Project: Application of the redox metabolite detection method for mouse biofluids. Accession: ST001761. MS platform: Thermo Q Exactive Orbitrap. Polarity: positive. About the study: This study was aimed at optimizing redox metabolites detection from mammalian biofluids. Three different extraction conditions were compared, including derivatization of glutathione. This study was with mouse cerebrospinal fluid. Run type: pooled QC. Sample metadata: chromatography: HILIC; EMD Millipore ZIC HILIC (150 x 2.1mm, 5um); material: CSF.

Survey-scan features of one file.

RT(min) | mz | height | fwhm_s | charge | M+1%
4.09 | 74.096 | 4.0e6 | 7 | - | -
4.11 | 413.968 | 1.2e5 | 34 | - | -
4.14 | 268.103 | 8.4e5 | 23 | 1 | 12
4.16 | 343.113 | 2.1e5 | 31 | - | -
4.16 | 230.065 | 1.6e5 | 21 | - | -
4.21 | 172.060 | 2.9e5 | 23 | 1 | 7
4.31 | 157.170 | 1.6e5 | 59 | - | -
4.33 | 418.960 | 6.2e6 | 59 | 1 | 15
4.33 | 814.932 | 2.0e6 | 63 | 1 | 36
4.33 | 180.086 | 1.2e6 | 32 | - | -
4.33 | 398.976 | 2.7e5 | 16 | - | -
4.33 | 157.097 | 1.7e5 | 19 | - | -
4.36 | 434.934 | 5.9e5 | 69 | 1 | 21
4.38 | 220.118 | 2.5e6 | 21 | 1 | 10
4.41 | 143.081 | 1.1e6 | 10 | 1 | 7
4.46 | 74.096 | 4.2e6 | 25 | - | -
4.46 | 130.050 | 1.3e5 | 22 | - | -
4.48 | 450.933 | 1.7e5 | 35 | 1 | 17
4.48 | 139.050 | 1.4e5 | 21 | - | -
4.48 | 215.102 | 1.3e5 | 26 | - | -
4.53 | 289.055 | 5.8e5 | 22 | 1 | 13
4.58 | 334.113 | 3.1e5 | 22 | 1 | 14
4.58 | 297.180 | 2.0e5 | 27 | 1 | 19
4.58 | 125.071 | 1.5e5 | 202 | - | -
4.58 | 199.071 | 1.3e5 | 22 | - | -
4.58 | 474.009 | 1.1e5 | 38 | - | -
4.60 | 217.082 | 3.9e5 | 19 | 1 | 10
4.70 | 74.096 | 4.8e6 | 15 | - | -
4.70 | 188.055 | 1.4e5 | 21 | - | -
4.70 | 210.133 | 1.3e5 | 21 | - | -
4.70 | 476.394 | 1.2e5 | 77 | - | -
4.73 | 114.066 | 2.2e6 | 19 | 1 | 5
4.78 | 904.830 | 1.1e5 | 65 | - | -
4.83 | 166.086 | 1.8e6 | 9 | 1 | 11
4.83 | 193.083 | 1.1e5 | 21 | - | -
4.85 | 74.096 | 4.8e6 | 9 | - | -
4.85 | 415.098 | 7.0e5 | 30 | 1 | 15
4.87 | 836.914 | 3.7e5 | 62 | 1 | 38
4.87 | 431.093 | 1.4e5 | 22 | - | -
4.87 | 492.404 | 1.1e5 | 136 | - | -
4.92 | 129.105 | 2.5e6 | 21 | - | -
4.92 | 166.086 | 1.9e6 | 12 | - | -
4.92 | 120.081 | 1.1e6 | 21 | 1 | 9
4.92 | 175.110 | 3.7e5 | 21 | - | -
4.95 | 74.096 | 5.4e6 | 10 | - | -
4.95 | 176.113 | 5.0e6 | 21 | - | -
4.95 | 135.101 | 4.7e5 | 62 | - | -
4.95 | 201.087 | 4.0e5 | 37 | 1 | 10
4.95 | 437.080 | 3.4e5 | 27 | - | -
4.95 | 572.488 | 2.6e5 | 104 | - | -
4.95 | 128.101 | 1.7e5 | 21 | - | -
5.00 | 158.117 | 2.9e5 | 19 | - | -
5.02 | 544.457 | 6.3e5 | 121 | - | -
5.02 | 464.373 | 1.9e5 | 222 | - | -
5.02 | 317.097 | 1.8e5 | 25 | - | -
5.07 | 74.096 | 3.7e6 | 6 | - | -
5.17 | 545.460 | 2.4e5 | 112 | - | -
5.25 | 148.060 | 4.9e5 | 64 | 1 | 7
5.27 | 137.046 | 1.7e6 | 19 | 1 | 6
5.27 | 284.196 | 2.2e5 | 110 | - | -
5.32 | 407.269 | 2.2e5 | 214 | 1 | 34
5.35 | 112.050 | 1.3e5 | 21 | - | -
5.42 | 173.092 | 9.1e5 | 19 | 1 | 8
5.47 | 129.066 | 2.6e5 | 22 | - | -
5.52 | 111.055 | 2.3e5 | 22 | 1 | 8
5.60 | 144.102 | 3.9e5 | 21 | 1 | 9
5.60 | 448.290 | 1.4e5 | 98 | - | -
5.62 | 74.096 | 4.7e6 | 49 | - | -
5.62 | 139.119 | 1.6e6 | 24 | - | -
5.62 | 114.091 | 5.0e5 | 18 | - | -
5.62 | 135.101 | 4.3e5 | 40 | - | -
5.62 | 132.102 | 3.3e5 | 25 | 1 | 6
5.62 | 436.341 | 2.7e5 | 112 | 1 | 31
5.80 | 440.943 | 3.5e5 | 78 | - | -
5.82 | 76.076 | 1.8e5 | 19 | - | -
5.92 | 118.086 | 5.6e5 | 6 | - | -
5.95 | 204.123 | 7.8e5 | 18 | 1 | 10
5.95 | 106.086 | 1.4e5 | 19 | - | -
5.95 | 231.097 | 1.2e5 | 34 | - | -
5.95 | 173.056 | 1.1e5 | 34 | - | -
5.97 | 74.096 | 3.0e6 | 10 | - | -
5.99 | 137.046 | 5.0e5 | 25 | - | -
5.99 | 291.069 | 1.6e5 | 19 | - | -
5.99 | 269.088 | 1.3e5 | 22 | - | -
6.04 | 130.159 | 2.8e6 | 27 | 1 | 9
6.07 | 139.119 | 1.8e6 | 15 | - | -
6.07 | 118.086 | 9.9e5 | 12 | 1 | 6
6.07 | 92.110 | 2.6e5 | 22 | - | -
6.14 | 165.051 | 2.2e5 | 25 | - | -
6.14 | 181.028 | 1.7e5 | 24 | - | -
6.17 | 367.005 | 4.0e5 | 9 | 1 | 16
6.17 | 388.987 | 1.9e5 | 7 | - | -
6.19 | 135.102 | 4.1e5 | 21 | - | -
6.19 | 245.076 | 1.9e5 | 7 | - | -
6.19 | 219.097 | 1.9e5 | 7 | - | -
6.19 | 410.969 | 1.6e5 | 9 | 1 | 17
6.22 | 192.050 | 7.3e5 | 32 | 1 | 7
6.22 | 271.092 | 5.9e5 | 8 | 1 | 12
6.22 | 257.076 | 2.7e5 | 17 | 1 | 13
6.22 | 275.087 | 1.1e5 | 11 | - | -
